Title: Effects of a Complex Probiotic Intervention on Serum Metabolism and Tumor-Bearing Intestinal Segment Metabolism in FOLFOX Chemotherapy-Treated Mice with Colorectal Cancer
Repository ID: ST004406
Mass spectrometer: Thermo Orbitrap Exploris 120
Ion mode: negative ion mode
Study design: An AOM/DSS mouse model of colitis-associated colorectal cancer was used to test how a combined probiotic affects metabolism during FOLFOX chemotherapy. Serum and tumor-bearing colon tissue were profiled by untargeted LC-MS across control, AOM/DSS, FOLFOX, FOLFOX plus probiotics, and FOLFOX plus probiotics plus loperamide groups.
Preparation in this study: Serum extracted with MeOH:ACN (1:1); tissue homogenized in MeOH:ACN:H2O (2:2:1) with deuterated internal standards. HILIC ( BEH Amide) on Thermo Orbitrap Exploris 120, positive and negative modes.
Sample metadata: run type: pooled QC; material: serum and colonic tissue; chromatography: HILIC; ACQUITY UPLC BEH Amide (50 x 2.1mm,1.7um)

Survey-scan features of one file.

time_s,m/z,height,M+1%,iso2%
29,801.547,3.9e5,-,-
29,224.032,3.9e5,-,-
29,395.161,3.5e5,-,-
29,222.764,3.5e5,-,-
29,1007.607,3.2e5,-,-
29,1012.642,2.5e5,-,-
29,530.428,2.3e5,-,-
30,455.315,1.9e6,-,-
30,271.976,9.8e5,-,-
30,888.507,7.7e5,52,-
30,860.478,6.8e5,-,-
30,884.478,6.1e5,41,98
30,862.480,6.1e5,61,-
30,140.986,5.4e5,-,-
30,870.675,4.6e5,-,-
30,697.522,4.5e5,-,-
30,141.091,3.8e5,-,-
30,197.042,3.7e5,-,-
30,224.762,2.7e5,-,-
30,811.512,1.8e5,-,-
30,445.139,1.1e6,-,-
30,443.142,1.1e6,-,-
30,243.043,1.0e6,-,-
30,210.007,8.9e5,-,-
30,258.963,8.1e5,-,-
30,154.947,8.1e5,-,-
30,789.610,7.5e5,53,-
30,363.216,7.5e5,-,-
30,900.633,6.4e5,52,-
30,874.609,4.3e5,-,-
30,897.452,4.2e5,-,-
30,895.453,3.9e5,-,-
30,451.377,2.7e5,-,-
31,217.002,9.2e5,-,-
31,125.035,8.9e5,-,-
31,473.361,7.5e5,-,-
31,496.271,7.2e5,30,-
31,256.965,6.7e5,-,-
31,787.593,3.4e5,-,-
31,208.064,3.3e5,-,-
31,226.955,3.3e5,-,-
31,167.851,2.8e5,-,-
31,201.024,2.5e5,-,-
31,249.024,1.7e5,-,-
32,189.003,1.2e6,-,-
32,155.001,1.1e6,-,-
32,207.050,7.6e5,-,-
32,156.990,6.5e5,-,-
32,172.957,6.2e5,-,-
32,161.008,4.5e5,-,-
32,926.605,4.2e5,-,-
32,178.050,3.0e5,-,-
32,898.536,2.8e5,-,-
32,843.656,2.5e5,-,-
32,199.169,2.1e5,-,-
32,792.575,6.9e5,30,-
32,295.153,5.8e5,-,-
32,227.164,3.5e5,-,-
32,902.546,2.3e5,-,-
32,127.039,2.3e5,-,-
32,233.153,2.1e5,-,-
33,880.642,1.9e6,55,-
33,882.659,1.2e6,-,-
33,164.034,1.0e6,-,-
33,147.029,9.1e5,-,-
33,874.593,8.3e5,65,-
33,211.071,8.1e5,-,-
33,974.599,6.8e5,38,-
33,531.298,5.2e5,-,-
33,196.010,5.1e5,-,-
33,169.849,3.7e5,-,-
33,924.628,2.9e5,-,-
33,950.606,2.7e5,-,-
33,1035.639,2.3e5,-,-
34,944.608,2.0e6,-,-
34,850.593,2.0e6,63,-
34,906.613,1.3e6,45,-
34,255.087,1.0e6,-,-
34,180.033,9.5e5,-,-
34,912.506,5.7e5,-,-
34,998.590,4.5e5,-,-
34,209.081,4.3e5,-,-
34,147.066,3.4e5,-,-
34,431.190,3.4e5,-,-
34,175.097,3.0e5,-,-
34,1008.611,2.1e5,-,-
34,99.290,2.0e6,-,-
34,327.107,9.1e5,-,-
34,788.558,7.7e5,60,-
34,98.954,7.3e5,-,-
34,249.076,6.7e5,-,-
34,293.086,6.2e5,-,-
34,496.245,5.3e5,-,-
34,89.175,5.0e5,-,-
34,833.619,4.9e5,-,-
34,591.460,4.7e5,-,-
34,106.040,4.6e5,-,-
34,307.201,4.6e5,-,-
34,109.040,4.0e5,-,-
34,573.450,4.0e5,52,-
34,219.174,3.9e5,-,-
34,96.399,3.9e5,-,-
34,97.040,3.8e5,-,-
34,239.058,3.7e5,-,-
34,457.331,2.7e5,-,-
35,345.205,2.0e6,26,-
35,928.588,1.7e6,49,-
35,353.232,1.6e6,-,-
35,575.466,1.6e6,32,-
35,826.593,1.5e6,67,-
35,86.172,1.5e6,-,-
35,952.587,1.2e6,-,-
35,579.496,8.9e5,-,-
35,85.836,7.3e5,-,-
35,537.413,6.6e5,-,-
35,267.071,6.1e5,-,-
35,236.104,5.2e5,-,-
35,956.617,5.2e5,-,-
35,86.508,5.0e5,-,-
35,765.560,5.0e5,-,-
35,365.180,5.0e5,-,-
35,159.064,3.7e5,-,-
35,145.086,3.7e5,-,-
36,83.394,2.0e6,-,-
36,93.509,1.9e6,-,-
36,83.057,1.7e6,-,-
36,924.556,1.6e6,48,-
36,838.556,1.3e6,67,-
36,862.555,1.1e6,52,-
36,365.195,1.1e6,-,-
36,86.284,1.1e6,-,-
36,926.567,1.0e6,52,-
36,83.505,9.8e5,-,-
36,901.558,8.8e5,-,-
36,954.603,8.6e5,58,-
36,535.398,8.2e5,-,-
36,194.048,7.8e5,-,-
36,810.504,7.1e5,-,-
36,201.112,7.1e5,-,-
36,529.329,6.1e5,-,-
36,939.567,5.8e5,-,-
36,86.396,5.2e5,-,-
36,336.147,4.9e5,-,-
36,294.178,3.4e5,-,-
36,758.508,3.4e5,66,-
36,555.345,2.4e5,-,-
36,792.539,2.1e6,-,-
36,732.493,2.0e6,48,-
36,786.503,1.9e6,47,-
36,577.481,1.6e6,45,-
36,93.621,1.5e6,-,-
36,301.102,1.3e6,-,-
36,83.170,1.3e6,-,-
36,744.493,1.2e6,-,-
36,718.478,1.1e6,-,-
36,80.390,1.1e6,-,-
36,849.587,9.9e5,-,-
36,721.498,7.1e5,-,-
36,83.281,6.1e5,-,-
36,262.143,5.9e5,-,-
36,709.496,5.6e5,-,-
36,735.512,5.1e5,-,-
36,465.356,4.7e5,-,-
36,265.107,4.7e5,-,-
36,94.068,4.6e5,-,-
37,421.330,3.0e5,-,-
38,91.066,1.6e6,-,-
38,799.556,6.3e5,-,-
38,91.177,3.9e5,-,-
38,204.145,3.7e5,-,-
38,931.608,2.6e5,-,-
38,519.403,1.1e6,40,-
38,708.494,1.0e6,-,-
38,228.159,9.6e5,-,-
38,166.050,6.5e5,-,-
38,940.552,6.2e5,-,-
38,339.107,5.9e5,-,-
38,549.449,5.0e5,-,-
38,343.101,3.7e5,-,-
39,84.723,2.0e6,-,-
39,808.617,1.8e6,51,-
39,117.070,1.7e6,-,-
39,239.128,1.6e6,-,-
39,720.494,1.5e6,-,-
39,142.060,1.4e6,-,-
39,85.171,1.3e6,-,-
39,266.138,1.3e6,-,-
39,696.493,1.2e6,-,-
39,734.508,1.2e6,-,-
39,712.524,1.2e6,-,-
39,82.056,1.2e6,-,-
39,684.493,1.1e6,-,-
39,770.564,1.0e6,52,-
39,736.487,9.8e5,-,-
39,904.587,9.3e5,-,-
39,389.268,9.3e5,-,-
39,84.834,9.3e5,-,-
39,672.494,9.2e5,-,-
39,753.522,8.9e5,-,-
39,80.727,8.8e5,-,-
